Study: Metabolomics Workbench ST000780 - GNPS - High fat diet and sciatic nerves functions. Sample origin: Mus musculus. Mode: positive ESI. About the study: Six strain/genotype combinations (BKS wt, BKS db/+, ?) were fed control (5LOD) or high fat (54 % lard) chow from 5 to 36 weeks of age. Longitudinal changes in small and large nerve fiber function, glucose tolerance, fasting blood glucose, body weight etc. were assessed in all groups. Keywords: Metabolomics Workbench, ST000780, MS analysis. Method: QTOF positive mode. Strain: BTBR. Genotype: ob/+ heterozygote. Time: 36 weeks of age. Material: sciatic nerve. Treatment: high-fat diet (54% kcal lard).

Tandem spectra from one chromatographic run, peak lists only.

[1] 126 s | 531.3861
strong (>30%): 531.3824
medium (5-30%): 119.0864
weak (<5%): 133.0633 263.1286 277.1082 307.1130 397.1858 397.2016 411.1801 471.1949 473.2713 514.3837 529.6819

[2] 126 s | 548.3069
strong (>30%): 119.0862 531.2723 548.3066
medium (5-30%): 133.0654 263.1272 397.1983 411.1793 489.2356
weak (<5%): 195.0359 307.1154

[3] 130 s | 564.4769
strong (>30%): 564.4800
medium (5-30%): 100.1124 119.0843 441.2091 502.2534 506.3625 547.3109
weak (<5%): 83.0843 133.0638 195.0356 279.1188 443.1837 461.2186 465.3225 502.2334 504.2480 504.2753 506.3435 547.2630 547.2795 553.2487

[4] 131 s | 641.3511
strong (>30%): 111.0911 641.3510
medium (5-30%): 509.9146 532.3469 581.3635
weak (<5%): 499.1348 532.3356

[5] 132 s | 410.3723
strong (>30%): 59.0626 149.0235 410.3723
medium (5-30%): 393.2289
weak (<5%): 57.0744 113.1326 167.0365 261.1422 279.1651 393.3245

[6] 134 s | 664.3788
strong (>30%): 647.3572 664.3845
medium (5-30%): 295.1190 517.2211 531.2678 535.2631 647.3929
weak (<5%): 105.0705 116.1059 134.1164 184.0724 219.1724 265.1119 379.0677 389.2304 471.2282 535.2251 591.3203 604.1628 662.2202

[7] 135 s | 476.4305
strong (>30%): 295.1930 296.1975 356.2172 476.4269
medium (5-30%): 100.1131 313.1992 314.2033 355.2177 374.2340 416.2427 416.2779 459.2651
weak (<5%): 133.0865 195.0352

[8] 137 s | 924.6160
strong (>30%): 195.1222 377.3250 394.3513
medium (5-30%): 924.6186
weak (<5%): 411.0470 548.3099

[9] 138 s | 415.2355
strong (>30%): 295.1931
medium (5-30%): 313.2040 355.2136

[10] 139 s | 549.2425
strong (>30%): 532.2736
medium (5-30%): 119.0861 120.0888 263.1286 355.2804 398.2030 489.2204
weak (<5%): 133.0652 232.9813 264.1311 397.2044 412.1821

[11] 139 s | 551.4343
strong (>30%): 295.1951 534.2856 551.4315
medium (5-30%): 119.0850 120.0885 133.0641 236.1516 237.1648 238.1655 313.2080 356.2822 400.2048 414.1910 464.3048 491.2213
weak (<5%): 135.0789 232.9834 235.1497 266.1416 279.1290 298.1326 309.1307

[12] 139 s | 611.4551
strong (>30%): 295.1921 551.4319
medium (5-30%): 313.2027 355.2104 491.2231 611.4626
weak (<5%): 569.4325

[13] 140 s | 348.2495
strong (>30%): 348.2503
medium (5-30%): 113.0603 276.8926 313.2714 331.2787
weak (<5%): 69.0373 80.9752 95.0886 98.9840 294.9085 295.2213 307.1403 331.0057

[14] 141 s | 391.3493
strong (>30%): 59.0629 149.0229 391.3530
medium (5-30%): 116.9660 117.9703 167.0320 177.0902 195.0374 196.0399 197.0439 279.1612 356.2870 373.0655
weak (<5%): 121.0233 134.9794 167.0022 197.1558 232.9795 281.1770 285.1529 373.2965 374.3184

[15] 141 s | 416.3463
strong (>30%): 295.1962 296.1982
medium (5-30%): 59.0628 100.1129 255.1910 282.1834 313.2057 314.2091 343.1323 355.2110 356.2213 399.1971 399.2489 416.3437
weak (<5%): 120.0893 283.0999 299.1588 356.2534 399.3271 399.3416

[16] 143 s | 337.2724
strong (>30%): 59.0632 279.0927 337.2725
medium (5-30%): 116.9664 195.0332 196.0368 201.0458 216.9496 238.0941 263.2348 277.0256 295.0338
weak (<5%): 95.0853 98.9766 216.8672 237.0934 276.9986 277.2575 296.1913 319.1985 319.2237

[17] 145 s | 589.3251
strong (>30%): 589.3251
medium (5-30%): 59.0628
weak (<5%): 395.0752 459.3004 531.2632 587.5247

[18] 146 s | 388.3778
strong (>30%): 100.1128 328.2307 371.2296 371.3114 388.3793
medium (5-30%): 83.0870 89.0584 101.0595 111.0426 129.0549 133.0872 147.0658 177.1101 194.1198 195.0344 259.1969 283.1783 327.2251
weak (<5%): 55.0566 71.0887 266.9963

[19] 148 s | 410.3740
strong (>30%): 149.0224 410.3735
medium (5-30%): 59.0625 115.0754 167.0327 261.1503 279.1545 393.2236
weak (<5%): 71.0865 113.1342 328.2384

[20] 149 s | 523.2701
strong (>30%): 403.2113 523.2684
medium (5-30%): 59.0616 421.2278 463.2220 463.2538

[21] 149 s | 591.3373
strong (>30%): 591.3410
medium (5-30%): 59.0621 531.2151 531.3673 533.3464
weak (<5%): 127.0779 195.0376 309.1766 321.2179 322.2223 341.3023 460.3158 494.3882 530.2000 531.2713

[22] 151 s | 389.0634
strong (>30%): 116.9681 195.0353
medium (5-30%): 371.0536 389.0640
weak (<5%): 134.9786

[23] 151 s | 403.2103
strong (>30%): 403.2090
medium (5-30%): 321.2144 343.1968
weak (<5%): 209.0822 271.0988 339.2103 343.2225 361.1924

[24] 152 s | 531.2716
strong (>30%): 119.0844 472.3083 531.2688
medium (5-30%): 119.0977 133.0643 184.0761 195.0371 217.1242 235.1488 237.1659 263.1377 308.9311 337.1068 337.2247 411.1851
weak (<5%): 59.0611 117.0648 471.3130

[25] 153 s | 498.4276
strong (>30%): 498.4236
medium (5-30%): 89.0612 133.0850 134.0908 177.1117 283.1739 284.1781 285.1814 372.9734 481.3961
weak (<5%): 90.0634 91.0649 135.0877 178.1181 195.1239 321.2039 344.9438 372.9543 390.9826 399.2419 438.2932 463.1085

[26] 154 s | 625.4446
strong (>30%): 625.4449
medium (5-30%): 371.2288 565.2465
weak (<5%): 104.1076 139.0799 195.0371 237.0838 239.0051 343.2073 430.3796 503.1517 505.1989 506.2288 507.3074 521.2391 524.3704 525.3571 526.3754 545.4004 563.3107 563.3297 565.3104

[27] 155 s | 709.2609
strong (>30%): 427.0098 709.2639
medium (5-30%): 232.9851 324.9049 445.0170
weak (<5%): 515.2190

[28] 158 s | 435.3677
strong (>30%): 195.0333 239.1522 314.9783
medium (5-30%): 89.0635 97.0625 116.9627 116.9693 133.0931 159.1257 301.2187 353.2640 375.0027
weak (<5%): 104.9943

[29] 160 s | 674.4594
strong (>30%): 323.1843 489.2452 527.2976 545.3068 601.3697 674.4573
medium (5-30%): 267.1224 415.1738 433.1837 471.2348 583.3617 639.4198 657.4307
weak (<5%): 219.1732 379.2455

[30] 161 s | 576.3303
strong (>30%): 119.0848 531.2703 576.3342
medium (5-30%): 133.0643 195.0373 263.1295 397.2049 411.1773 516.2535
weak (<5%): 91.0550 523.0794

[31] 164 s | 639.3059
strong (>30%): 583.2454 639.3083
medium (5-30%): 526.1799 527.1852 582.2450
weak (<5%): 337.0251 338.0296 339.0288 393.0873 394.0837 395.0859 471.1201

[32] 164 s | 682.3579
strong (>30%): 682.3624
medium (5-30%): 581.2385 637.3068
weak (<5%): 184.0713 314.2795 334.2891 350.7619 351.2625 351.3145 351.7635 352.2569 393.0879 516.3912 516.9026 517.3967 525.1830 563.2395 680.1544 680.1967

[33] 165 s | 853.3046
strong (>30%): 659.2795 853.3105
medium (5-30%): 217.0176

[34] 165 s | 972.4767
strong (>30%): 637.3043
medium (5-30%): 581.2416 654.3296 972.4805

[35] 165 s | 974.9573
strong (>30%): 637.3006 659.2881 974.9578
medium (5-30%): 525.1939 581.2359 638.3071 639.3085 640.3185 644.3203 654.3345
weak (<5%): 581.2656 656.3257 677.2966

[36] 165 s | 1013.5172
strong (>30%): 353.2656 637.3032 736.4074
medium (5-30%): 376.3176 581.2365 654.3217 683.5422 736.3625 1013.5237
weak (<5%): 100.1126 352.7763 377.3224 638.2822 736.4580 821.4315 821.9291 847.9230

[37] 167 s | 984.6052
strong (>30%): 637.3018 654.3281
medium (5-30%): 581.2395
weak (<5%): 984.6032

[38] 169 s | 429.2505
strong (>30%): 295.1933 429.2502
medium (5-30%): 313.2032 369.2308

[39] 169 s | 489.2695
strong (>30%): 295.1935 429.2505
medium (5-30%): 313.2031 369.2285

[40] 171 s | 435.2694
strong (>30%): 353.2653
medium (5-30%): 104.9934 301.2118 375.2491 435.2689

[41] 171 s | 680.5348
strong (>30%): 313.2713 314.2765 331.2828 332.2875 333.2889 348.3083 349.3130 350.2564 515.3950
medium (5-30%): 231.1401 239.2339 240.2399 295.1947 315.2787 350.3148 387.2433 680.5331
weak (<5%): 184.0764 241.2427 350.7590 515.8878

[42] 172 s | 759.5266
strong (>30%): 429.2508 699.5021 759.5234
medium (5-30%): 295.1942 369.2297 387.2399 607.4593 625.4702
weak (<5%): 313.2052

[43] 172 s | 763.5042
strong (>30%): 433.2339 763.5103
medium (5-30%): 295.1939 296.1988 432.2308 701.5087 703.5004
weak (<5%): 296.1828 299.1880 313.2039 369.2349 370.2322 373.2283 429.2464 433.0140 569.2311 608.4636 609.4934 627.4494 627.4724 699.5200 700.5042

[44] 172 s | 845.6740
strong (>30%): 350.2573 515.3953 721.4885
medium (5-30%): 184.9912 409.2235 515.2479 515.2717 515.9050 647.4376 660.5839 680.5220 680.5439 783.4651 783.5160 845.6786
weak (<5%): 361.2000 451.2333 514.2122 515.2106 573.4327 660.6147 785.4976

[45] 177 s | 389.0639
strong (>30%): 195.0358
medium (5-30%): 116.9682 371.0536 389.0632
weak (<5%): 134.9785

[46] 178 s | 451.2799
strong (>30%): 59.0632 116.9703 390.9680
medium (5-30%): 100.1101 195.0327 214.9565 246.8345 306.8687 334.2340 390.9270 390.9815 391.2131 393.2213 434.2104 434.3074
weak (<5%): 432.9129

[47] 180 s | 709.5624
strong (>30%): 353.2648 379.2789

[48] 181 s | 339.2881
strong (>30%): 339.2882
medium (5-30%): 98.9760 158.9958 219.0206 256.9678 265.2540 281.0997
weak (<5%): 57.0696 59.0661 69.0702 81.0740 95.0898 107.0878 114.9603 116.9646 149.1302 195.0388 219.0519 219.0661 279.0389 279.0837

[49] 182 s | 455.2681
strong (>30%): 321.2101 455.2686
medium (5-30%): 335.2281 339.2249 395.2473

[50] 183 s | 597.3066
strong (>30%): 597.3077
medium (5-30%): 59.0627
weak (<5%): 100.1116 195.0355 285.2022 372.9482 493.2095 512.1645 535.1452 537.1828 537.2736 539.3963 579.3470 580.1660 595.3817

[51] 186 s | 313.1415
strong (>30%): 91.0557 149.0238
medium (5-30%): 59.0609 81.0713 118.0825 119.0891 205.0856 239.0727 296.1739 296.1921 296.2328

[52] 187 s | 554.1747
strong (>30%): 223.0636 281.0500 355.0686 371.1002
medium (5-30%): 207.0294 266.9970 297.0805 519.1420 537.1586 554.1774
weak (<5%): 73.0492 285.0079 341.0183 429.0937 445.1106

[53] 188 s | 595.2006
strong (>30%): 401.1938
medium (5-30%): 59.0625 195.0442 238.9939 321.2071 414.9528 472.8955 515.3915 533.1579 535.2048 535.2838
weak (<5%): 535.1705 535.2332 535.2642 535.3000

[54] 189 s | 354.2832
strong (>30%): 103.0750 354.2828
medium (5-30%): 59.0509 100.1155 175.1286 232.9875
weak (<5%): 59.0633 83.0874 88.0757 109.1067 169.0634 294.0136 337.1936

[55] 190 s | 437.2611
strong (>30%): 59.0629 80.9503 256.9643 437.2548
medium (5-30%): 195.0361 316.9766 317.0520 377.0882 379.3073
weak (<5%): 88.0830

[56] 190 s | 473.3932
strong (>30%): 88.0761 195.0354 279.0940 473.3946
medium (5-30%): 59.0632 116.9706 237.0806 244.1952
weak (<5%): 70.0677 100.1157

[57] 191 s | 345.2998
strong (>30%): 253.2540 327.2885 328.0782 345.2954
medium (5-30%): 57.0729 67.0566 81.0689 95.0883 109.1050 153.0724 199.0330 271.2601
weak (<5%): 216.0287 327.0703

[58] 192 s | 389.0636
strong (>30%): 195.0355
medium (5-30%): 116.9679 329.2400 371.0533 389.0607
weak (<5%): 134.9787

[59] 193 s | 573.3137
strong (>30%): 217.0167
medium (5-30%): 116.9664 119.0851 133.0991 161.1298 195.0352 379.2772 532.2280

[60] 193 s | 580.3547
strong (>30%): 195.0347
medium (5-30%): 116.9669 395.3514 520.2442 520.2723 545.3858

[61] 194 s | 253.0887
strong (>30%): 59.0628 116.9680 195.0357
medium (5-30%): 134.9795 253.0892

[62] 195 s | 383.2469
strong (>30%): 323.2244
medium (5-30%): 341.2347 383.2496
weak (<5%): 324.2298

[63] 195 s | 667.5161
strong (>30%): 323.2268 667.5137
medium (5-30%): 309.2112 383.2443 607.4983
weak (<5%): 327.2249 341.2379 415.2784
